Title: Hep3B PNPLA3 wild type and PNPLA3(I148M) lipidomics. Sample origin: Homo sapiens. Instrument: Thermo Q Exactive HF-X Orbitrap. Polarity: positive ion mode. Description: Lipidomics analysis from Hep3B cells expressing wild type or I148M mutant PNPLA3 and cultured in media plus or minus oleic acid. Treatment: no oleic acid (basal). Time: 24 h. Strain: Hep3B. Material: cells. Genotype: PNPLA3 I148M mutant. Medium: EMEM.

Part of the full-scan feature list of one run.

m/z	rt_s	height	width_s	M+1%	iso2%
1047.983	1335	2.4e6	5	81	35
723.678	1335	1.9e6	6	46	-
752.691	1335	1.5e6	5	54	-
243.211	1335	1.4e6	5	-	-
257.226	1335	1.2e6	5	-	-
1358.269	1335	1.2e6	5	-	-
287.273	1335	9.6e5	5	-	-
259.242	1335	9.4e5	5	-	-
679.635	1335	7.7e5	95	51	-
215.179	1335	7.5e5	5	-	-
233.226	1335	5.9e5	5	-	-
371.436	1335	5.7e5	5	-	-
619.601	1335	5.6e5	8	59	-
201.164	1335	5.1e5	4	-	-
1401.313	1336	1.8e6	5	131	77
537.535	1336	7.1e5	193	-	-
229.195	1336	6.1e5	5	-	-
748.696	1337	3.3e6	6	64	20
892.868	1337	2.3e6	6	70	20
722.681	1337	1.7e6	5	-	-
1036.927	1338	2.1e6	5	73	-
1019.895	1338	1.9e6	5	77	30
1064.957	1338	1.8e6	10	78	35
1070.969	1338	8.7e5	5	72	-
715.661	1339	1.0e6	4	60	-
927.833	1339	7.6e5	5	55	-
1035.871	1339	5.5e5	4	-	-
993.882	1340	7.1e6	4	65	26
1044.952	1340	3.7e6	4	76	26
1038.941	1340	3.4e6	7	74	-
866.853	1340	3.0e6	5	58	22
1009.856	1340	2.2e6	4	66	25
593.587	1340	1.4e6	5	36	-
1030.972	1340	8.3e5	5	79	-
779.667	1341	9.3e5	4	64	-
1427.327	1342	2.8e6	4	111	56
383.367	1342	1.3e6	11	34	-
661.613	1342	6.4e5	5	-	-
1641.542	1342	6.2e5	6	121	-
259.242	1342	1.3e6	5	-	-
1005.856	1342	1.2e6	12	60	-
229.195	1342	1.1e6	4	-	-
1022.970	1342	1.0e6	4	-	-
273.257	1342	9.1e5	5	-	-
727.673	1342	8.7e5	9	33	-
214.370	1342	7.8e5	21	-	-
1344.195	1342	6.4e5	4	86	-
386.378	1342	5.3e5	5	-	-
1306.238	1343	6.9e6	4	77	42
1328.218	1343	3.7e6	5	100	55
419.315	1343	3.6e6	58	25	-
1980.835	1343	2.4e6	5	123	-
391.284	1343	1.7e6	15	-	-
243.211	1343	1.6e6	5	-	-
801.730	1343	1.5e6	5	26	-
257.226	1343	1.4e6	4	-	-
215.179	1343	1.2e6	6	-	-
287.273	1343	1.2e6	5	-	-
256.263	1343	9.9e5	20	-	-
247.242	1343	9.6e5	5	-	-
219.650	1343	9.0e5	4	-	-
1021.965	1343	8.3e5	5	-	-
233.226	1343	7.5e5	5	-	-
219.761	1343	7.3e5	4	-	-
203.179	1343	6.8e5	4	-	-
367.284	1343	6.7e5	4	-	-
219.538	1343	6.3e5	4	60	-
217.195	1343	6.2e5	5	-	-
371.435	1343	6.2e5	4	-	-
261.257	1343	6.1e5	4	-	-
201.164	1343	5.9e5	4	-	-
1379.293	1343	5.7e5	4	90	-
313.143	1344	1.5e6	18	26	-
403.232	1344	7.0e5	22	-	-
737.696	1344	6.8e5	4	-	-
219.211	1344	5.4e5	5	-	-
689.644	1345	1.9e6	11	55	-
1363.295	1345	9.1e5	8	96	74
716.630	1345	6.3e5	8	-	-
603.534	1345	6.0e5	5	-	-
1012.926	1346	3.3e6	6	73	-
1615.524	1346	1.2e6	7	100	55
985.837	1347	6.6e5	5	-	-
1337.282	1347	6.1e5	5	82	-
1018.936	1348	6.1e6	5	67	29
577.519	1348	2.3e6	5	45	-
1005.956	1348	1.1e6	8	24	-
1907.791	1348	9.4e5	5	135	107
971.706	1348	6.2e5	9	-	-
954.234	1348	5.7e5	5	-	-
663.628	1350	3.6e6	7	47	-
800.727	1350	2.3e6	5	-	-
1028.963	1350	1.7e6	7	88	-
1881.774	1350	7.2e5	5	135	102
710.681	1350	6.7e5	5	44	-
400.321	1350	6.0e5	58	-	-
906.886	1350	5.4e5	6	71	-
992.921	1350	4.7e6	5	62	25
957.825	1350	2.4e6	5	69	31
551.503	1350	1.7e6	5	50	10
719.649	1350	1.2e6	189	-	-
1855.752	1350	5.8e5	4	147	-
1002.943	1352	6.6e6	12	69	35
826.743	1352	1.9e6	6	66	24
512.301	1352	7.1e5	186	-	-
1172.959	1353	6.2e5	4	78	-
1283.068	1355	7.2e5	6	79	38
998.893	1357	9.9e5	6	69	64
750.712	1360	1.9e6	6	59	-
1483.390	1360	5.6e5	4	102	-
1042.975	1361	3.0e6	6	76	37
981.883	1361	1.3e6	6	69	-
1032.952	1361	6.2e5	6	93	-
1263.187	1362	1.3e6	6	96	48
920.900	1363	2.5e6	6	66	21
986.885	1363	5.1e5	34	-	-
955.867	1364	7.8e5	6	78	31
647.635	1364	5.7e5	7	-	-
1212.990	1364	1.5e6	6	89	39
1436.311	1365	1.4e6	6	108	57
780.722	1365	6.3e5	5	64	-
724.697	1366	6.6e6	6	57	-
621.619	1366	1.2e6	6	45	-
1066.974	1366	7.1e5	6	98	42
894.885	1367	3.0e6	6	63	23
1457.376	1367	1.0e6	5	122	85
1483.391	1367	5.2e5	5	91	58
776.728	1368	1.3e6	6	59	22
750.712	1368	1.2e6	7	-	-
1072.984	1371	7.1e5	7	80	45
1021.912	1372	1.4e6	6	84	28
760.584	1372	1.0e6	192	-	-
717.612	1372	9.4e5	157	-	-
1040.958	1372	7.3e5	5	64	-
802.742	1372	6.7e5	6	72	-
1037.888	1372	5.0e5	5	63	-
995.898	1375	4.9e6	7	68	26
1046.969	1375	2.4e6	7	89	30
1011.869	1375	1.3e6	7	77	35
1032.987	1375	7.3e5	6	66	-
732.550	1375	7.2e5	196	-	-
577.518	1375	6.2e5	7	41	-
717.672	1375	5.1e5	7	-	-
1384.282	1377	5.7e5	5	115	-
1379.328	1377	3.4e6	5	99	49
698.681	1377	7.9e5	6	37	-
691.661	1378	8.8e5	8	58	-
969.882	1379	3.8e6	7	70	26
1020.953	1379	2.3e6	7	65	30
551.504	1379	5.1e5	8	42	-
1030.974	1383	7.2e5	15	84	-
738.712	1383	6.0e5	6	-	-
1004.958	1389	2.6e6	7	71	26
1331.250	1390	2.2e6	6	104	54
1241.021	1390	7.7e5	6	105	43
778.745	1393	9.7e5	6	-	-
978.942	1394	2.8e6	7	69	26
986.883	1396	5.6e5	120	-	-
1044.990	1398	1.6e6	15	70	30
922.916	1398	7.2e5	6	60	20
1492.372	1401	2.0e6	6	134	77
779.740	1401	1.2e6	7	53	-
808.754	1401	1.2e6	6	73	21
1104.046	1401	8.4e5	6	94	43
757.685	1401	8.0e5	7	-	-
760.675	1401	7.8e5	11	-	-
1470.397	1401	5.7e5	6	134	91
546.285	1402	7.2e5	186	-	-
758.677	1402	6.0e5	134	-	-
509.475	1402	5.4e5	158	-	-
1281.052	1403	2.8e6	6	101	48
1513.439	1403	7.0e5	6	140	-
1018.974	1404	6.7e6	8	69	25
778.744	1404	5.5e5	8	-	-
997.913	1410	7.1e5	6	81	33
383.367	1415	5.6e5	6	26	-
369.352	1416	3.6e6	8	28	4
1435.391	1416	8.9e5	5	108	70
766.744	1420	5.5e5	7	62	-
1399.313	1423	1.1e6	7	110	57
234.097	1428	1.1e6	188	-	-
1047.005	1432	6.6e5	14	70	37
663.640	1438	7.3e5	146	-	-
1543.485	1442	4.4e6	5	123	71
780.759	1442	3.5e6	7	59	16
1548.435	1442	5.2e5	6	136	83
1020.987	1449	6.7e5	8	71	29
760.689	1453	9.9e5	150	60	18
1491.453	1460	3.4e6	5	109	60
754.743	1460	1.0e6	6	55	15
211.133	1468	8.6e5	189	-	-
760.676	1474	7.7e5	17	-	-
343.173	1474	5.2e5	158	-	-
271.151	1476	1.8e6	159	-	-
213.110	1478	5.0e5	157	-	-
369.351	1487	6.8e5	8	34	-
736.507	1500	5.0e5	157	-	-
213.087	1501	1.4e6	5	-	-
215.125	1501	5.8e5	142	-	-
441.298	1501	5.6e5	116	-	-
